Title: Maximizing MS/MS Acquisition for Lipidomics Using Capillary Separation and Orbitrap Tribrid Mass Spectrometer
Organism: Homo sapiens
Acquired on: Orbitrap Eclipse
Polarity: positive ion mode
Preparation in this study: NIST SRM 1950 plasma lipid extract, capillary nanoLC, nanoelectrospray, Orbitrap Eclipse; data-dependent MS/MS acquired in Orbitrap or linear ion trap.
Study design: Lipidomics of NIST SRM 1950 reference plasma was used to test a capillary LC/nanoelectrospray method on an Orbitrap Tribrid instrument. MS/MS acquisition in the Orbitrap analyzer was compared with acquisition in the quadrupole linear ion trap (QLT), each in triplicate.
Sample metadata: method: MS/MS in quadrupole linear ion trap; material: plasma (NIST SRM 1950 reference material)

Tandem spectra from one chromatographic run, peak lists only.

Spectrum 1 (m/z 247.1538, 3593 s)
mz = [229.288, 228.798, 223.993, 219.233, 191.045, 190.011, 189.002, 187.106, 177.015, 175.152, 173.091, 160.982, 147.118, 144.954, 131.011, 121.104, 116.100, 111.061, 109.022, 105.146, 99.975, 96.995, 81.023, 70.909, 69.047, 58.972, 56.986, 44.905]
intensity = [50, 49, 100, 39, 30, 25, 65, 25, 48, 31, 26, 32, 32, 27, 25, 65, 29, 26, 65, 33, 43, 26, 26, 33, 80, 26, 74, 28]

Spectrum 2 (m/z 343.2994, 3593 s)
mz = [326.892, 325.746, 259.010, 243.045, 231.087, 220.034, 207.066, 202.042, 198.896, 187.147, 162.981, 149.161, 145.099, 125.035, 115.030, 111.047, 104.974, 100.976, 98.865, 93.086, 91.016, 83.091, 74.919, 72.971, 71.007, 69.023, 56.910, 54.934]
intensity = [22, 6, 6, 8, 9, 14, 6, 14, 7, 14, 100, 6, 6, 7, 10, 7, 63, 12, 11, 9, 34, 7, 18, 22, 8, 8, 13, 11]

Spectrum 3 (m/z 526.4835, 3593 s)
mz = [508.424, 499.135, 492.538, 476.337, 473.527, 465.992, 463.166, 455.729, 448.909, 440.323, 431.096, 413.847, 374.211, 367.273, 365.062, 361.168, 357.059, 338.261, 333.794, 324.240, 271.155, 253.011, 234.882, 215.239, 173.138, 130.023, 100.046, 65.017]
intensity = [5, 20, 8, 12, 5, 6, 7, 4, 4, 7, 12, 11, 13, 7, 8, 8, 7, 9, 5, 10, 8, 5, 5, 8, 5, 7, 100, 17]

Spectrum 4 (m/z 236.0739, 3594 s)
mz = [219.030, 218.150, 208.024, 181.138, 180.201, 179.893, 178.947, 162.125, 158.122, 141.055, 135.879, 135.103, 134.093, 120.976, 112.935, 109.019, 107.031, 105.023, 104.058, 101.977, 96.056, 94.987, 81.061, 76.960, 59.053, 57.980, 57.006, 44.902]
intensity = [100, 3, 3, 4, 27, 23, 8, 2, 3, 57, 4, 5, 2, 4, 5, 2, 4, 10, 14, 3, 2, 40, 3, 12, 3, 17, 54, 7]

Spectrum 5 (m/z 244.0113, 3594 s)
mz = [226.120, 216.067, 198.076, 188.105, 185.985, 180.105, 170.854, 170.036, 168.947, 159.896, 158.030, 149.096, 141.847, 141.139, 131.891, 131.139, 129.884, 123.043, 121.005, 117.026, 111.990, 97.035, 84.878, 83.105, 81.018, 72.970, 57.037, 55.048]
intensity = [7, 14, 2, 5, 3, 3, 2, 4, 2, 32, 6, 2, 3, 4, 6, 3, 5, 3, 3, 5, 12, 3, 10, 100, 3, 33, 3, 82]

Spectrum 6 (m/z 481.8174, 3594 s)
mz = [480.244, 464.074, 463.678, 463.376, 448.814, 443.700, 442.124, 438.020, 425.888, 423.842, 414.236, 407.883, 404.193, 395.289, 350.864, 345.830, 345.146, 340.830, 340.294, 321.105, 314.954, 298.858, 257.908, 228.074, 184.954, 141.930, 124.955, 114.063]
intensity = [17, 64, 19, 17, 14, 21, 14, 25, 100, 24, 18, 59, 36, 21, 20, 19, 22, 22, 15, 19, 19, 20, 21, 23, 15, 38, 17, 14]

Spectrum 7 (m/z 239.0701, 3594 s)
mz = [221.095, 193.067, 185.220, 179.190, 168.958, 167.182, 163.033, 154.909, 149.008, 123.141, 121.150, 119.060, 109.147, 105.009, 97.067, 95.118, 92.994, 91.024, 89.039, 84.963, 82.960, 81.080, 72.987, 70.944, 69.094, 67.044, 58.896, 56.983]
intensity = [100, 3, 3, 4, 4, 4, 9, 4, 8, 14, 4, 4, 5, 16, 5, 7, 3, 48, 22, 5, 6, 9, 38, 3, 5, 6, 8, 13]

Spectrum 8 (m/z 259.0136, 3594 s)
mz = [241.197, 220.787, 214.970, 213.082, 204.986, 204.050, 202.985, 198.902, 191.071, 189.124, 184.814, 182.834, 175.075, 171.122, 166.970, 160.828, 158.927, 147.078, 123.025, 120.999, 110.910, 107.019, 105.088, 101.116, 98.960, 81.015, 71.048, 56.925]
intensity = [59, 27, 100, 95, 18, 17, 23, 23, 17, 42, 23, 18, 73, 33, 23, 25, 68, 29, 40, 19, 66, 21, 20, 57, 53, 24, 25, 55]

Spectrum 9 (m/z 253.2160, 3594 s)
mz = [235.049, 197.110, 195.084, 193.121, 181.039, 179.096, 174.974, 158.965, 149.016, 147.010, 141.040, 136.926, 124.915, 122.993, 121.091, 113.067, 109.124, 107.103, 99.024, 96.883, 95.041, 85.087, 81.067, 70.992, 66.981, 59.042, 57.008, 55.038]
intensity = [23, 100, 14, 10, 15, 30, 13, 21, 12, 11, 86, 21, 11, 25, 21, 12, 24, 18, 87, 22, 24, 22, 28, 11, 14, 23, 51, 13]

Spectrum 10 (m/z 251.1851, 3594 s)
mz = [235.152, 234.816, 233.993, 228.941, 223.974, 206.985, 195.931, 193.115, 173.131, 171.970, 167.143, 165.051, 154.045, 150.011, 149.004, 135.936, 135.121, 110.919, 109.074, 104.974, 101.048, 98.995, 86.891, 81.904, 70.044, 69.001, 60.045, 59.035]
intensity = [26, 18, 24, 33, 23, 8, 44, 17, 12, 8, 7, 7, 8, 28, 11, 12, 13, 7, 17, 14, 20, 27, 13, 8, 7, 14, 37, 100]

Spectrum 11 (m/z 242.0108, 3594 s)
mz = [224.741, 223.867, 216.101, 215.749, 200.809, 196.988, 183.949, 178.841, 175.826, 159.989, 158.815, 157.971, 141.917, 129.974, 122.984, 114.117, 112.114, 110.999, 105.118, 98.895, 97.049, 88.008, 86.058, 83.066, 80.939, 69.983, 56.985, 55.979]
intensity = [7, 11, 38, 23, 7, 7, 8, 10, 19, 35, 9, 100, 10, 10, 17, 19, 10, 14, 8, 7, 9, 24, 54, 9, 9, 9, 34, 14]

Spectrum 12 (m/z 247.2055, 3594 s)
mz = [228.941, 224.170, 223.758, 201.059, 187.116, 177.001, 176.037, 174.909, 172.984, 149.138, 145.086, 140.099, 137.120, 133.001, 120.994, 118.972, 116.140, 111.001, 107.112, 100.059, 96.888, 95.095, 83.054, 81.024, 70.998, 68.888, 56.984, 54.937]
intensity = [30, 100, 64, 26, 20, 28, 18, 20, 42, 24, 41, 25, 25, 20, 29, 29, 18, 23, 24, 72, 16, 39, 28, 38, 30, 38, 29, 38]

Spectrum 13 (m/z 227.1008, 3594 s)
mz = [209.245, 121.081, 109.035, 95.044, 83.074, 72.973, 56.918, 54.991]
intensity = [4, 3, 2, 2, 48, 19, 2, 100]

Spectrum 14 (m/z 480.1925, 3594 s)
mz = [462.384, 438.142, 435.017, 373.062, 371.845, 370.035, 357.014, 319.864, 310.997, 302.962, 301.004, 299.274, 297.961, 296.964, 295.712, 284.957, 241.835, 241.022, 228.982, 227.005, 225.076, 223.875, 223.038, 168.941, 166.918, 155.943, 151.117, 149.954]
intensity = [22, 38, 27, 64, 63, 25, 43, 23, 27, 47, 70, 82, 29, 25, 25, 27, 28, 100, 31, 57, 84, 30, 28, 46, 52, 23, 44, 28]

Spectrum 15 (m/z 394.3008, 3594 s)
mz = [377.197, 376.054, 345.132, 340.710, 339.109, 334.226, 332.110, 324.116, 320.398, 312.307, 295.129, 260.265, 249.185, 209.035, 204.994, 192.999, 190.012, 161.037, 151.084, 150.050, 148.864, 142.066, 135.051, 134.114, 120.057, 115.131, 88.932, 54.993]
intensity = [38, 100, 23, 42, 26, 33, 35, 27, 28, 31, 28, 24, 31, 22, 25, 21, 38, 45, 63, 36, 23, 53, 27, 20, 22, 20, 48, 33]

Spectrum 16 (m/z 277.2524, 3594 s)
mz = [258.968, 248.948, 235.224, 221.979, 221.084, 217.006, 207.143, 203.081, 189.133, 183.119, 179.085, 177.121, 170.940, 165.038, 161.020, 159.093, 156.971, 155.047, 149.154, 133.034, 130.961, 123.033, 121.091, 119.004, 111.125, 109.040, 81.051, 56.946]
intensity = [17, 5, 100, 7, 20, 10, 6, 5, 9, 11, 11, 10, 8, 10, 12, 19, 45, 5, 9, 15, 5, 16, 6, 8, 6, 9, 7, 22]

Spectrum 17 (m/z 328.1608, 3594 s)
mz = [240.048, 239.151, 226.079, 225.075, 222.095, 220.995, 187.173, 176.849, 174.939, 133.066, 128.937, 99.015, 56.993]
intensity = [23, 10, 10, 4, 10, 5, 2, 4, 15, 2, 3, 100, 3]

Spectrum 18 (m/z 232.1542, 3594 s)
mz = [222.224, 214.202, 213.764, 204.064, 197.225, 195.812, 186.066, 177.040, 174.094, 173.131, 166.071, 160.887, 151.131, 150.162, 137.032, 128.994, 109.030, 108.123, 104.949, 103.072, 100.079, 98.958, 96.890, 93.090, 70.044, 68.969, 57.074, 54.964]
intensity = [25, 40, 17, 70, 24, 15, 21, 23, 25, 23, 25, 42, 39, 20, 34, 21, 100, 15, 40, 20, 87, 81, 22, 37, 19, 23, 19, 36]

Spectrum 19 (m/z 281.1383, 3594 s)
mz = [266.835, 265.058, 263.117, 252.990, 229.002, 227.159, 225.192, 221.102, 164.935, 150.976, 149.915, 149.024, 133.150, 125.074, 123.056, 120.989, 110.993, 98.979, 95.084, 92.990, 85.067, 83.081, 81.080, 73.030, 68.945, 64.925, 57.001, 54.999]
intensity = [100, 51, 10, 6, 17, 6, 12, 7, 10, 24, 6, 14, 5, 5, 15, 5, 7, 8, 14, 7, 9, 10, 11, 52, 6, 5, 37, 9]

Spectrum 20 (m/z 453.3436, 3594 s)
mz = [438.479, 436.398, 435.202, 424.164, 411.166, 408.777, 389.894, 388.367, 368.850, 364.960, 363.151, 360.029, 358.282, 346.278, 331.800, 326.133, 319.137, 317.214, 283.292, 265.090, 239.156, 225.877, 210.152, 148.123, 123.994, 101.967, 83.965, 56.904]
intensity = [19, 26, 100, 16, 19, 18, 14, 14, 16, 26, 13, 20, 18, 23, 23, 21, 43, 22, 23, 24, 19, 17, 14, 16, 20, 17, 32, 29]

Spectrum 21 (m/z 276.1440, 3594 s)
mz = [253.880, 252.888, 235.221, 230.022, 222.933, 222.239, 221.888, 218.920, 204.102, 198.000, 178.133, 176.971, 163.134, 152.962, 148.956, 147.979, 146.078, 140.954, 135.089, 122.942, 110.950, 107.124, 99.938, 99.034, 94.921, 83.036, 80.953, 56.929]
intensity = [14, 28, 13, 15, 15, 17, 42, 13, 91, 22, 19, 34, 17, 13, 13, 18, 14, 20, 31, 39, 19, 51, 13, 100, 16, 43, 21, 65]

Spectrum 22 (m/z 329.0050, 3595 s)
mz = [277.164, 241.001, 240.038, 239.147, 230.184, 227.103, 225.168, 223.071, 221.184, 215.209, 202.014, 201.081, 199.229, 184.791, 175.206, 170.940, 166.989, 165.027, 148.922, 143.150, 130.106, 125.084, 98.879, 91.026, 86.068, 74.050, 66.972, 57.016]
intensity = [12, 47, 11, 20, 4, 14, 7, 41, 5, 6, 4, 4, 6, 4, 5, 4, 4, 4, 57, 4, 5, 4, 44, 100, 7, 4, 5, 7]

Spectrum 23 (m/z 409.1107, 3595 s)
mz = [391.661, 391.231, 380.821, 367.130, 349.186, 347.066, 340.893, 322.863, 320.999, 303.203, 288.960, 286.809, 280.104, 277.109, 271.012, 270.048, 231.290, 230.753, 228.923, 208.971, 193.018, 172.957, 137.086, 121.017, 90.983, 83.008, 71.999, 70.963]
intensity = [12, 31, 12, 28, 21, 29, 15, 16, 11, 16, 42, 14, 12, 17, 100, 20, 34, 21, 92, 19, 12, 21, 12, 15, 13, 25, 17, 13]

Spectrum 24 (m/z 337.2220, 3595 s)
mz = [309.794, 300.371, 296.804, 294.249, 285.212, 281.100, 276.935, 254.869, 251.070, 212.785, 209.246, 208.046, 205.060, 203.828, 200.944, 192.100, 176.872, 170.996, 154.811, 146.881, 144.052, 124.065, 123.054, 115.088, 101.089, 86.972, 71.002, 59.009]
intensity = [12, 8, 8, 7, 26, 11, 7, 7, 10, 16, 12, 9, 11, 8, 19, 8, 7, 7, 11, 8, 10, 7, 26, 8, 100, 29, 10, 9]

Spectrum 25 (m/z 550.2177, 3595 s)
mz = [371.945, 371.146, 370.100, 301.795, 301.067, 300.008, 298.328, 298.013, 297.086, 296.216, 295.823, 242.125, 241.209, 240.883, 240.120, 239.001, 227.001, 226.133, 225.807, 225.030, 222.939, 222.203, 221.881, 221.119, 167.939, 166.974, 151.046, 149.052]
intensity = [53, 63, 38, 33, 55, 69, 29, 49, 49, 37, 34, 69, 71, 62, 77, 98, 67, 42, 35, 42, 100, 40, 36, 86, 40, 32, 37, 50]

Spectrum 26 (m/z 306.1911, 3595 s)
mz = [282.840, 260.054, 253.152, 235.251, 226.982, 223.947, 216.114, 203.822, 201.002, 182.874, 180.103, 165.035, 164.076, 154.125, 115.089, 113.100, 111.026, 99.028, 96.972, 88.109, 87.034, 84.974, 73.060, 70.990, 68.960, 58.903, 56.909, 54.908]
intensity = [3, 6, 3, 2, 2, 3, 4, 2, 2, 4, 2, 13, 18, 3, 5, 5, 6, 100, 8, 6, 3, 2, 14, 3, 2, 3, 3, 3]

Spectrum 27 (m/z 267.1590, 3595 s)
mz = [249.020, 244.118, 238.964, 231.015, 225.897, 221.145, 211.193, 207.072, 193.134, 165.154, 148.988, 145.162, 136.995, 126.973, 123.020, 118.985, 109.007, 103.076, 99.022, 97.084, 95.107, 87.061, 83.117, 81.047, 71.075, 68.924, 66.921, 56.978]
intensity = [100, 21, 16, 28, 15, 18, 18, 18, 18, 31, 24, 15, 19, 36, 33, 15, 66, 16, 49, 35, 51, 17, 28, 26, 21, 21, 18, 88]

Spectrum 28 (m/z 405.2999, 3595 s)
mz = [387.018, 316.072, 302.246, 301.822, 299.999, 298.004, 295.981, 288.160, 245.121, 242.070, 241.062, 240.041, 238.876, 228.074, 226.978, 226.067, 224.947, 223.863, 222.944, 168.153, 152.044, 149.042, 98.956, 91.065, 85.060, 72.937, 71.071, 57.052]
intensity = [12, 30, 16, 23, 20, 80, 16, 16, 12, 24, 41, 55, 30, 54, 62, 21, 42, 11, 25, 15, 11, 100, 21, 11, 18, 22, 62, 30]

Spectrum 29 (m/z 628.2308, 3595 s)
mz = [611.085, 481.025, 478.076, 439.281, 407.304, 382.341, 372.076, 354.949, 315.048, 301.818, 301.045, 299.068, 297.112, 295.120, 242.158, 240.998, 240.139, 239.214, 228.918, 227.120, 226.122, 225.034, 222.987, 221.785, 220.973, 166.882, 164.886, 148.959]
intensity = [21, 17, 20, 20, 22, 20, 37, 31, 19, 17, 28, 47, 100, 18, 21, 75, 52, 69, 26, 97, 66, 84, 67, 17, 56, 39, 18, 43]

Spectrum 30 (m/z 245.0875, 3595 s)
mz = [227.044, 221.901, 218.989, 216.994, 215.131, 209.188, 204.006, 199.040, 189.030, 186.961, 170.913, 169.047, 162.908, 160.959, 160.063, 158.968, 145.027, 129.092, 123.062, 115.025, 111.104, 99.026, 86.009, 84.024, 83.103, 81.058, 56.007, 55.031]
intensity = [19, 82, 16, 69, 12, 12, 44, 18, 10, 23, 13, 13, 100, 54, 14, 23, 56, 13, 10, 10, 13, 51, 14, 35, 25, 24, 16, 40]

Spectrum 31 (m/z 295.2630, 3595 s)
mz = [228.923, 226.921, 225.032, 91.098, 73.040, 56.931]
intensity = [2, 15, 100, 27, 22, 2]

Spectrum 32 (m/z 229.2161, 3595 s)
mz = [174.889, 159.119, 150.987, 141.972, 123.029, 115.055, 114.099, 110.952, 109.035, 107.986, 105.005, 101.064, 97.072, 95.004, 93.046, 91.083, 88.992, 88.098, 82.899, 80.989, 80.108, 73.009, 71.027, 68.958, 67.059, 56.910, 54.982, 42.933]
intensity = [5, 6, 23, 6, 6, 25, 29, 10, 18, 100, 9, 11, 10, 21, 5, 5, 11, 26, 6, 7, 5, 8, 11, 54, 6, 16, 28, 6]

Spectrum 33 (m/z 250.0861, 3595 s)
mz = [233.240, 232.013, 228.795, 227.058, 221.825, 217.262, 205.898, 205.061, 203.955, 194.138, 192.848, 188.182, 164.815, 162.169, 160.956, 150.003, 134.051, 130.997, 126.959, 122.927, 120.919, 118.003, 101.112, 99.010, 87.955, 80.988, 56.999, 55.064]
intensity = [15, 81, 15, 49, 56, 16, 18, 18, 31, 47, 34, 25, 16, 73, 27, 28, 17, 19, 28, 21, 17, 59, 100, 43, 26, 100, 41, 17]

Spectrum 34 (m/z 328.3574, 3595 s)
mz = [252.039, 239.072, 238.096, 233.848, 233.076, 229.122, 224.943, 221.111, 154.007, 122.957, 109.044, 99.029, 90.987, 85.982, 85.094, 83.014, 73.043, 71.027, 66.999, 56.982]
intensity = [2, 100, 3, 3, 2, 2, 25, 81, 3, 3, 2, 6, 8, 2, 2, 4, 5, 3, 3, 6]

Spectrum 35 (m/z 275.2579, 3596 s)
mz = [257.278, 239.145, 217.034, 215.073, 203.066, 201.193, 199.187, 196.968, 188.910, 183.178, 177.193, 175.009, 173.014, 154.965, 149.122, 147.141, 145.157, 122.963, 120.950, 119.080, 113.154, 109.134, 107.108, 104.982, 85.107, 82.951, 69.009, 56.954]
intensity = [61, 33, 34, 51, 32, 41, 30, 28, 38, 32, 30, 25, 26, 26, 32, 22, 24, 27, 26, 31, 22, 52, 38, 37, 36, 47, 33, 100]

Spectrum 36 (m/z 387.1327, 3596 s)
mz = [301.344, 301.010, 299.244, 298.887, 298.060, 297.068, 282.958, 281.090, 245.985, 240.971, 240.032, 239.090, 228.944, 227.024, 226.272, 225.957, 225.042, 223.070, 222.105, 221.072, 169.138, 167.024, 150.923, 150.073, 149.038, 91.073, 74.995, 73.047]
intensity = [9, 25, 14, 15, 6, 20, 6, 6, 6, 40, 7, 26, 10, 100, 9, 18, 54, 42, 6, 29, 9, 21, 9, 10, 27, 33, 6, 21]

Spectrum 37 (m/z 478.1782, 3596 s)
mz = [371.115, 370.162, 369.042, 357.100, 355.027, 313.007, 301.025, 299.932, 298.997, 297.169, 296.086, 295.098, 283.047, 241.004, 240.068, 239.089, 227.115, 226.028, 225.005, 223.102, 221.991, 220.986, 169.045, 166.935, 150.934, 149.962, 148.991, 72.989]
intensity = [100, 12, 21, 14, 18, 12, 76, 22, 40, 82, 20, 36, 23, 57, 44, 98, 69, 25, 71, 59, 19, 36, 16, 47, 17, 16, 47, 24]

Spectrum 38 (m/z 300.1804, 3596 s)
mz = [283.867, 282.928, 282.349, 281.975, 264.901, 264.057, 258.902, 257.949, 240.210, 239.135, 223.167, 215.129, 200.086, 179.911, 168.859, 158.015, 156.077, 123.064, 111.956, 111.009, 102.086, 97.029, 94.978, 89.101, 82.992, 74.090, 56.998, 54.907]
intensity = [34, 26, 50, 100, 26, 13, 31, 28, 19, 13, 16, 21, 13, 18, 26, 15, 18, 52, 15, 18, 22, 38, 18, 54, 43, 21, 79, 15]

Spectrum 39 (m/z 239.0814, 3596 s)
mz = [221.085, 202.971, 193.081, 183.001, 179.131, 165.158, 162.947, 157.169, 151.049, 137.068, 132.968, 125.153, 123.042, 120.995, 119.087, 105.071, 97.055, 95.043, 91.033, 88.991, 83.029, 80.995, 73.099, 68.945, 67.023, 58.981, 56.994, 44.927]
intensity = [100, 6, 4, 5, 6, 7, 4, 5, 5, 5, 7, 5, 7, 6, 4, 24, 5, 5, 54, 26, 4, 7, 39, 5, 4, 7, 13, 25]

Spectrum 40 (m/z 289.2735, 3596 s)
mz = [271.199, 261.024, 258.105, 229.099, 227.215, 219.247, 215.169, 201.997, 190.994, 187.081, 174.917, 169.093, 165.000, 146.956, 141.004, 121.164, 118.908, 111.003, 109.094, 105.110, 98.979, 89.035, 83.014, 72.997, 70.888, 69.073, 57.006, 54.951]
intensity = [15, 5, 5, 8, 10, 6, 7, 6, 5, 5, 6, 4, 8, 11, 5, 13, 5, 4, 10, 5, 100, 10, 4, 10, 5, 10, 11, 14]

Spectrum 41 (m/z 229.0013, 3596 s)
mz = [212.189, 211.845, 201.971, 194.906, 193.881, 184.088, 173.986, 160.064, 157.161, 152.894, 151.987, 148.058, 145.998, 138.132, 131.126, 127.033, 116.095, 115.041, 113.012, 111.065, 108.977, 101.066, 100.109, 85.100, 80.990, 70.050, 69.037, 56.991]
intensity = [5, 5, 23, 10, 5, 6, 6, 5, 5, 9, 7, 8, 6, 5, 5, 8, 9, 10, 8, 6, 20, 63, 100, 6, 6, 11, 15, 8]

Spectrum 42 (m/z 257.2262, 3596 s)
mz = [239.156, 229.125, 210.953, 201.086, 183.017, 159.088, 154.908, 147.006, 142.059, 135.984, 123.138, 122.016, 111.027, 109.035, 107.994, 104.890, 103.043, 97.049, 90.951, 84.067, 83.018, 80.968, 79.942, 71.084, 68.989, 66.950, 57.005, 54.946]
intensity = [62, 25, 40, 43, 76, 30, 21, 20, 31, 78, 32, 28, 18, 21, 100, 25, 18, 29, 19, 28, 37, 33, 21, 25, 42, 31, 94, 37]

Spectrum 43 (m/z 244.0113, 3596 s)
mz = [235.890, 223.053, 217.955, 216.276, 205.246, 204.108, 202.075, 165.147, 161.976, 160.898, 159.859, 150.995, 141.027, 133.938, 128.946, 118.043, 115.088, 113.971, 112.058, 111.019, 109.089, 100.988, 96.993, 85.009, 83.081, 72.981, 69.048, 55.016]
intensity = [5, 5, 20, 8, 5, 5, 5, 5, 47, 7, 10, 7, 9, 12, 8, 5, 100, 8, 5, 12, 5, 10, 10, 6, 9, 11, 48, 10]

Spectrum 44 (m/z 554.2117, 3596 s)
mz = [536.328, 495.577, 483.286, 372.126, 371.240, 357.091, 355.061, 315.335, 313.154, 301.029, 299.151, 297.951, 297.122, 267.196, 242.781, 242.214, 240.916, 240.130, 239.038, 227.028, 224.910, 224.030, 223.099, 220.957, 166.968, 150.959, 148.876, 73.057]
intensity = [30, 32, 32, 45, 90, 28, 43, 33, 31, 67, 100, 52, 63, 41, 40, 27, 85, 40, 47, 77, 64, 41, 90, 44, 30, 73, 39, 48]

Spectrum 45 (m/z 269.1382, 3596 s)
mz = [252.058, 228.954, 228.078, 213.936, 211.069, 210.074, 169.969, 158.115, 154.978, 153.126, 140.832, 139.048, 137.165, 112.103, 111.029, 107.134, 100.032, 99.047, 85.101, 81.957, 71.052, 70.083, 69.102, 58.958, 57.889, 57.043, 55.980, 54.931]
intensity = [4, 3, 6, 3, 3, 4, 3, 14, 3, 3, 5, 3, 3, 3, 6, 3, 49, 100, 3, 3, 11, 3, 5, 3, 3, 16, 15, 31]

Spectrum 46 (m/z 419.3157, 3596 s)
mz = [403.200, 377.740, 357.074, 349.274, 347.827, 333.875, 333.146, 322.305, 295.142, 285.070, 278.978, 248.118, 239.064, 226.278, 212.914, 207.012, 187.182, 172.028, 171.194, 167.851, 160.030, 149.963, 147.031, 85.040, 81.090, 71.991, 70.992, 56.970]
intensity = [19, 6, 8, 7, 12, 6, 12, 8, 10, 11, 6, 28, 8, 6, 8, 6, 6, 88, 100, 7, 7, 34, 9, 12, 6, 9, 24, 35]

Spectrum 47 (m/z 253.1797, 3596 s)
mz = [237.072, 236.233, 226.079, 218.200, 209.013, 198.201, 197.823, 195.039, 172.091, 166.000, 165.078, 162.199, 151.146, 145.044, 142.046, 138.050, 135.986, 135.080, 126.101, 124.983, 119.108, 105.144, 98.984, 96.993, 94.998, 87.074, 85.914, 85.009]
intensity = [37, 27, 43, 24, 33, 47, 42, 60, 34, 20, 20, 28, 23, 66, 25, 30, 34, 21, 31, 36, 24, 37, 66, 38, 100, 45, 21, 34]

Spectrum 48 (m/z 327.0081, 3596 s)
mz = [310.171, 295.099, 251.896, 251.079, 242.023, 239.742, 239.112, 233.988, 233.132, 229.167, 226.888, 225.118, 224.749, 221.062, 176.138, 153.064, 148.907, 133.065, 121.120, 98.898, 91.001, 84.991, 73.017, 71.046, 66.918, 59.922, 59.012, 57.030]
intensity = [5, 4, 6, 3, 2, 3, 100, 5, 3, 5, 4, 37, 4, 90, 2, 2, 2, 2, 3, 16, 6, 3, 7, 2, 3, 3, 3, 7]

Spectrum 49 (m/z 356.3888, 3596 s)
mz = [339.811, 338.001, 286.066, 285.011, 270.201, 269.888, 268.835, 252.936, 249.227, 238.971, 224.053, 200.997, 198.870, 191.071, 179.070, 175.991, 161.095, 129.155, 99.033, 92.059, 91.029, 83.062, 73.017, 70.956, 70.091, 69.081, 67.017, 56.999]
intensity = [6, 7, 86, 38, 10, 10, 9, 11, 24, 9, 6, 10, 8, 7, 7, 11, 25, 8, 9, 32, 100, 8, 87, 9, 7, 9, 12, 19]

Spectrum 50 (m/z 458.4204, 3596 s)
mz = [414.678, 387.166, 341.994, 339.171, 315.277, 311.025, 292.016, 291.077, 263.945, 258.259, 243.254, 241.133, 210.133, 203.867, 203.044, 201.074, 199.090, 181.091, 153.019, 149.140, 131.079, 127.923, 127.080, 120.896, 91.099, 88.067, 66.952, 56.944]
intensity = [5, 7, 4, 9, 4, 4, 5, 6, 3, 3, 4, 7, 4, 6, 58, 3, 20, 32, 11, 3, 5, 4, 100, 3, 5, 6, 4, 9]

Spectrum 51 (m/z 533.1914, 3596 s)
mz = [493.816, 369.972, 369.032, 351.766, 341.274, 326.159, 304.848, 299.960, 298.991, 296.019, 295.052, 285.112, 281.748, 240.049, 239.003, 227.938, 226.928, 226.277, 225.936, 225.068, 222.957, 222.073, 221.048, 189.089, 167.007, 150.095, 148.984, 73.000]
intensity = [7, 23, 9, 7, 9, 7, 7, 48, 32, 14, 17, 7, 10, 61, 100, 11, 16, 16, 42, 85, 7, 56, 91, 10, 39, 15, 28, 24]
